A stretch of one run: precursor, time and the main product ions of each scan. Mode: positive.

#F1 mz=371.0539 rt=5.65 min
(59.0610,11) / (116.9673,36) / (195.0337,78) / (268.2628,7) / (268.9438,12) / (293.0080,5) / (310.9946,15) / (329.0044,13) / (353.0420,14) / (371.0570,100)

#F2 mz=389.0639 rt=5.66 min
(116.9680,26) / (134.9779,4) / (152.9892,2) / (195.0356,100) / (371.0532,19) / (389.0616,7)

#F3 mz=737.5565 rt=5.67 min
(184.0737,58) / (185.0786,10) / (552.5032,10) / (554.4844,12) / (596.4362,13) / (596.4706,100) / (678.4809,93) / (727.5914,24) / (730.5240,46) / (730.5447,18)

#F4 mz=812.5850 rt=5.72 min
(184.0727,12) / (219.1737,3) / (754.5314,100) / (812.5883,24)

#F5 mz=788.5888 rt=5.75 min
(184.0730,15) / (730.5369,100) / (788.5925,18)

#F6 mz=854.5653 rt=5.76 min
(184.0734,15) / (577.5176,27) / (801.5476,1) / (837.5452,3) / (854.5672,100)

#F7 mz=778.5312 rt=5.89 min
(146.9813,1) / (184.0730,3) / (573.4904,3) / (595.4662,11) / (703.5515,1) / (703.5751,1) / (719.4565,13) / (720.5279,1) / (757.5481,1) / (778.5292,100)

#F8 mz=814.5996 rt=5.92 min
(184.0728,13) / (756.5509,100) / (814.6014,16)

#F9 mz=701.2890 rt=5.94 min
(184.0721,100) / (683.5359,4)

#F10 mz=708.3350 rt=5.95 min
(184.0734,97) / (185.0748,35) / (186.0788,100) / (187.0862,20) / (704.5519,25)

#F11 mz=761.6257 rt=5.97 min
(184.0734,26) / (703.5734,100) / (761.6227,12)

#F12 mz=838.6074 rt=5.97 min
(184.0730,11) / (780.5511,100) / (838.6053,16)

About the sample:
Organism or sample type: Homo sapiens
Time: 3 months
Treatment: aromatase inhibitor therapy
Clinical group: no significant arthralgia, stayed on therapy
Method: positive mode
Material: serum
Dataset: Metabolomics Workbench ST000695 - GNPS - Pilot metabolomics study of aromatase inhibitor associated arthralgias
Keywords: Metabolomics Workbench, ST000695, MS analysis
